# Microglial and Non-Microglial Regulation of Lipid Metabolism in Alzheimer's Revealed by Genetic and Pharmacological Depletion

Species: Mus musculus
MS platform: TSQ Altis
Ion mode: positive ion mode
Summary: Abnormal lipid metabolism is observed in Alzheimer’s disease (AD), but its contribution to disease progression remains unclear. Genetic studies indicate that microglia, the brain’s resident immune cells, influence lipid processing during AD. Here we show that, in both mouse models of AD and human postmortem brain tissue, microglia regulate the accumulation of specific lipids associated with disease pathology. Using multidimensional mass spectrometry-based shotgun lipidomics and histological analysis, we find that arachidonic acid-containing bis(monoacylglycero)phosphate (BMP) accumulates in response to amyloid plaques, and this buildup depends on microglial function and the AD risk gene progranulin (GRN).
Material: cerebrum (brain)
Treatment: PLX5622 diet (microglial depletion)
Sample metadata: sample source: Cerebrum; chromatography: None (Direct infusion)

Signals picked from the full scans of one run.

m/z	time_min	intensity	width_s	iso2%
928.7	9.20	4.3e5	13	-
674.8	9.22	7.9e5	10	-
634.0	9.22	5.2e5	13	-
903.5	9.22	4.7e5	35	-
882.6	9.22	4.6e5	134	-
400.2	9.22	4.3e5	17	-
663.6	9.24	5.6e5	138	-
887.5	9.24	5.2e5	12	-
587.3	9.26	7.7e5	22	-
827.1	9.26	5.8e5	23	-
859.6	9.26	4.5e5	161	-
916.6	9.26	4.3e5	155	-
905.2	9.26	4.0e5	10	-
720.4	9.31	5.7e5	142	-
925.7	9.31	4.2e5	17	-
905.6	9.31	4.1e5	7	-
948.2	9.31	3.8e5	9	-
912.5	9.31	3.8e5	150	-
939.4	9.31	3.7e5	10	-
664.1	9.33	4.9e5	14	-
924.7	9.33	4.0e5	13	-
867.6	9.35	4.7e5	157	-
715.8	9.35	4.0e5	7	-
969.9	9.35	3.9e5	16	-
991.5	9.35	3.7e5	13	-
567.3	9.37	1.1e6	33	-
350.2	9.39	5.2e6	60	-
942.5	9.39	4.4e5	10	-
874.6	9.39	4.4e5	21	-
946.6	9.39	3.9e5	14	-
828.6	9.44	8.8e5	189	-
615.1	9.44	8.4e5	20	-
589.0	9.44	7.3e5	20	-
727.7	9.44	6.6e5	13	-
875.4	9.44	5.1e5	17	-
902.6	9.44	5.0e5	30	-
892.6	9.44	4.8e5	23	-
880.6	9.44	4.7e5	171	-
720.6	9.46	5.8e5	23	-
872.6	9.46	5.2e5	165	-
917.6	9.46	4.4e5	12	-
884.4	9.48	5.2e5	16	-
912.4	9.48	4.3e5	17	-
908.5	9.48	4.0e5	9	-
613.3	9.50	1.0e6	167	-
745.0	9.50	7.0e5	16	-
886.5	9.50	4.5e5	16	-
955.8	9.50	3.9e5	17	-
657.4	9.52	9.0e5	160	-
909.6	9.52	4.9e5	161	-
890.6	9.52	4.8e5	153	-
876.6	9.54	5.1e5	177	-
867.7	9.54	4.9e5	16	-
414.2	9.54	3.9e5	20	-
635.0	9.57	8.6e5	23	-
745.5	9.57	8.0e5	192	-
881.6	9.57	4.9e5	48	-
938.7	9.57	4.8e5	8	-
929.7	9.57	4.7e5	14	-
914.0	9.59	5.9e5	14	-
859.6	9.59	5.6e5	27	-
869.8	9.59	5.4e5	5	-
921.6	9.59	4.8e5	38	-
910.5	9.59	4.0e5	17	-
647.1	9.61	8.7e5	5	-
729.1	9.61	8.7e5	18	-
716.5	9.61	7.8e5	51	-
688.5	9.61	7.7e5	16	-
933.6	9.61	4.7e5	8	-
918.7	9.61	3.8e5	8	-
386.2	9.61	3.7e5	12	-
358.2	9.61	3.6e5	7	-
746.8	9.63	1.8e6	12	-
654.4	9.63	8.6e5	177	-
659.5	9.63	7.7e5	172	-
719.3	9.63	7.7e5	38	-
691.0	9.63	6.2e5	21	-
912.0	9.63	4.8e5	18	-
915.7	9.63	4.8e5	321	-
363.2	9.65	3.9e6	60	-
621.1	9.65	9.6e5	20	-
897.6	9.65	7.2e5	333	-
896.7	9.65	5.9e5	189	-
935.6	9.65	4.1e5	14	-
383.2	9.67	8.2e5	60	-
669.7	9.67	6.0e5	10	-
676.9	9.67	5.8e5	14	-
717.4	9.70	7.3e5	171	-
971.6	9.70	4.4e5	22	-
445.2	9.72	8.7e5	60	-
705.4	9.72	8.1e5	305	-
628.4	9.72	7.3e5	181	-
898.7	9.72	5.9e5	155	-
394.2	9.74	9.7e5	60	-
707.8	9.74	8.3e5	12	-
901.7	9.74	4.7e5	21	-
389.1	9.76	1.5e6	60	-
631.2	9.76	9.8e5	29	-
671.5	9.76	8.2e5	46	-
720.3	9.76	6.3e5	22	-
408.2	9.76	5.7e5	60	-
920.6	9.76	5.2e5	16	-
382.2	9.76	5.1e5	60	-
963.6	9.76	4.3e5	12	-
397.2	9.78	1.5e6	60	-
854.6	9.78	9.8e5	153	-
409.2	9.78	9.5e5	60	-
496.3	9.78	6.7e5	60	-
450.2	9.78	6.7e5	53	-
392.2	9.78	5.8e5	59	-
380.2	9.78	5.2e5	59	-
890.6	9.78	5.0e5	13	-
432.2	9.80	1.4e6	60	-
434.2	9.80	8.6e5	60	-
703.5	9.80	7.6e5	301	-
831.0	9.80	6.3e5	7	-
406.2	9.80	5.5e5	60	-
374.2	9.83	1.1e6	60	-
415.2	9.83	1.0e6	60	-
455.2	9.83	9.9e5	60	-
624.4	9.83	8.3e5	177	-
724.8	9.83	8.2e5	16	-
369.1	9.83	7.7e5	60	-
488.3	9.83	6.9e5	60	-
412.2	9.83	6.4e5	59	-
416.2	9.83	6.4e5	60	-
953.5	9.83	5.0e5	23	-
464.2	9.85	1.4e6	60	-
469.2	9.85	1.1e6	59	-
476.3	9.85	1.0e6	60	-
368.2	9.85	9.1e5	60	-
717.8	9.85	6.0e5	9	-
402.2	9.85	5.1e5	57	-
711.8	9.85	5.0e5	14	-
942.4	9.85	4.6e5	18	-
366.2	9.87	2.4e6	60	-
497.3	9.87	8.7e5	59	-
899.6	9.87	7.6e5	363	-
429.2	9.87	6.8e5	60	-
717.0	9.87	6.5e5	14	-
354.2	9.87	5.3e5	59	-
908.4	9.87	4.6e5	14	-
941.7	9.87	4.2e5	14	-
352.2	9.89	9.0e5	60	-
746.5	9.91	1.5e6	179	-
748.8	9.91	1.4e6	16	-
485.3	9.91	1.1e6	60	-
520.1	9.91	1.1e6	14	-
864.6	9.91	7.1e5	304	-
914.8	9.91	7.0e5	150	-
827.6	9.91	7.0e5	346	-
468.3	9.91	6.9e5	60	-
913.6	9.91	6.9e5	186	-
947.6	9.91	5.3e5	171	-
959.6	9.91	4.5e5	130	-
927.4	9.91	4.2e5	149	-
461.2	9.93	3.0e6	60	-
459.2	9.93	1.3e6	60	-
391.1	9.93	1.3e6	60	-
708.5	9.93	1.2e6	310	-
396.2	9.93	1.0e6	60	-
359.2	9.93	9.0e5	60	-
484.3	9.93	8.3e5	60	-
381.2	9.93	8.0e5	60	-
490.3	9.93	7.0e5	59	-
401.2	9.93	6.9e5	60	-
868.6	9.93	6.5e5	197	-
857.5	9.93	6.3e5	159	-
360.2	9.93	6.0e5	60	-
885.5	9.93	5.7e5	148	-
372.2	9.93	5.5e5	55	-
400.2	9.93	5.1e5	36	-
428.2	9.93	5.1e5	60	-
377.2	9.96	9.4e6	60	-
465.2	9.96	5.9e6	60	21
365.2	9.96	3.3e6	60	-
481.2	9.96	2.2e6	60	-
431.2	9.96	1.7e6	60	-
475.2	9.96	1.6e6	60	-
387.2	9.96	1.6e6	60	-
376.1	9.96	1.4e6	60	-
364.3	9.96	1.4e6	60	-
405.2	9.96	1.4e6	60	-
395.2	9.96	1.1e6	60	-
483.3	9.96	1.1e6	60	-
478.2	9.96	1.1e6	60	-
454.3	9.96	9.8e5	60	-
440.3	9.96	8.7e5	60	-
353.1	9.96	8.5e5	60	-
390.2	9.96	8.4e5	60	-
371.1	9.96	8.3e5	60	-
486.3	9.96	8.0e5	60	-
494.3	9.96	8.0e5	60	-
413.2	9.96	7.0e5	60	-
470.2	9.96	6.5e5	59	-
362.2	9.96	6.2e5	60	-
867.6	9.96	6.1e5	190	-
385.1	9.96	5.2e5	60	-
916.6	9.96	4.4e5	134	-
923.3	9.96	4.1e5	154	-
